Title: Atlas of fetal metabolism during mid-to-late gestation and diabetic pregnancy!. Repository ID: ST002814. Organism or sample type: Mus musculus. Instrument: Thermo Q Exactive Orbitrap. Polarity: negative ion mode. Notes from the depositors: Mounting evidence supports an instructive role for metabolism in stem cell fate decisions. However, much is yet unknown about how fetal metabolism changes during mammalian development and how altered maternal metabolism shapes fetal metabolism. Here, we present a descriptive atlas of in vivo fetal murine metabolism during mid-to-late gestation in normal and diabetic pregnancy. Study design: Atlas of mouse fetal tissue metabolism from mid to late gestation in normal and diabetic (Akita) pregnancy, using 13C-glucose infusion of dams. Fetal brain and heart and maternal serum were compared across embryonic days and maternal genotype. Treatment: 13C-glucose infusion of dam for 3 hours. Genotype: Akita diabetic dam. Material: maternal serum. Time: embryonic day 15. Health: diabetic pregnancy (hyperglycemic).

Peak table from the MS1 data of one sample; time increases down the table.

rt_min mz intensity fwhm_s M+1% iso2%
1.72 279.198 2.7e5 25 - -
1.72 279.170 2.5e5 19 - -
1.72 281.391 2.2e5 25 - -
1.72 233.153 2.1e5 36 - -
1.76 149.023 4.8e5 17 - -
1.76 415.261 4.3e5 14 - -
1.76 311.221 4.1e5 17 - -
1.76 433.233 3.8e5 19 - -
1.76 165.039 3.7e5 14 - -
1.76 329.189 3.7e5 14 - -
1.76 570.339 3.0e5 22 - -
1.76 151.038 2.9e5 19 - -
1.76 313.237 2.8e5 17 - -
1.76 295.153 2.7e5 19 - -
1.76 201.123 2.6e5 19 - -
1.76 273.133 2.6e5 14 - -
1.76 167.106 2.2e5 14 - -
1.76 197.117 2.1e5 19 - -
1.76 460.159 2.0e5 14 - -
1.81 280.134 4.3e5 14 - -
1.81 357.169 4.0e5 14 - -
1.81 119.048 4.0e5 19 - -
1.81 437.265 3.6e5 22 - -
1.81 476.276 3.5e5 19 - -
1.81 349.237 3.4e5 11 - -
1.81 227.127 3.2e5 20 - -
1.81 279.122 3.1e5 11 - -
1.81 199.132 2.9e5 19 - -
1.81 435.249 2.6e5 25 - -
1.81 283.214 2.5e5 14 - -
1.81 184.133 2.5e5 28 - -
1.81 257.138 2.4e5 20 - -
1.81 341.242 2.2e5 11 - -
1.81 297.133 2.1e5 17 - -
1.81 602.307 1.6e5 14 - -
1.81 139.075 1.4e5 23 - -
1.81 271.154 1.4e5 20 - -
1.86 185.117 4.3e5 19 - -
1.86 363.216 4.3e5 23 26 -
1.86 159.137 4.0e5 14 - -
1.86 554.307 4.0e5 19 - -
1.86 217.016 3.4e5 14 - -
1.86 198.112 3.3e5 19 - -
1.86 198.148 2.4e5 20 - -
1.86 150.947 2.1e5 14 - -
1.86 387.182 1.9e5 22 - -
1.86 578.307 1.8e5 22 - -
1.86 375.251 1.7e5 11 - -
1.86 271.118 1.4e5 20 - -
1.90 285.205 4.8e5 14 - -
1.90 156.026 4.7e5 8 - -
1.90 156.101 4.3e5 17 - -
1.90 173.117 3.4e5 14 - -
1.90 391.284 3.0e5 11 - -
1.90 225.112 2.3e5 19 - -
1.90 143.070 2.1e5 23 - -
1.90 445.112 1.8e5 14 - -
1.90 311.149 1.7e5 23 - -
1.90 79.955 1.5e5 26 - -
1.90 299.148 1.3e5 23 - -
1.95 405.263 4.4e5 11 - -
1.95 281.174 4.4e5 11 - -
1.95 145.122 4.2e5 11 - -
1.95 164.976 3.9e5 11 - -
1.95 107.048 3.6e5 14 - -
1.95 184.096 2.9e5 8 - -
1.95 169.085 2.7e5 25 - -
1.95 183.101 2.7e5 20 - -
1.95 187.033 2.4e5 11 - -
1.95 313.118 2.2e5 14 - -
1.95 241.107 2.2e5 17 - -
1.95 201.112 2.2e5 32 - -
1.95 281.101 1.8e5 14 - -
1.95 243.122 1.8e5 23 - -
1.95 238.126 1.6e5 11 - -
1.95 211.096 1.5e5 11 - -
1.95 229.107 1.2e5 11 - -
1.95 257.102 1.2e5 11 - -
2.00 185.080 4.8e5 20 - -
2.00 145.085 4.1e5 9 - -
2.00 365.232 3.8e5 9 - -
2.00 213.112 3.5e5 11 - -
2.00 214.143 3.2e5 23 - -
2.00 267.086 3.2e5 9 - -
2.00 187.096 2.9e5 17 - -
2.00 216.123 2.7e5 17 - -
2.00 285.133 2.6e5 20 - -
2.00 242.138 2.6e5 17 - -
2.00 241.143 2.6e5 31 - -
2.00 227.091 2.4e5 11 - -
2.00 271.190 2.3e5 26 - -
2.00 215.091 1.9e5 11 - -
2.00 243.086 1.9e5 9 - -
2.00 201.075 1.5e5 26 - -
2.00 117.090 1.5e5 14 - -
2.00 301.128 1.4e5 17 - -
2.00 297.096 1.3e5 14 - -
2.00 171.065 1.2e5 11 - -
2.04 215.000 2.8e5 14 - -
2.04 185.128 2.5e5 18 - -
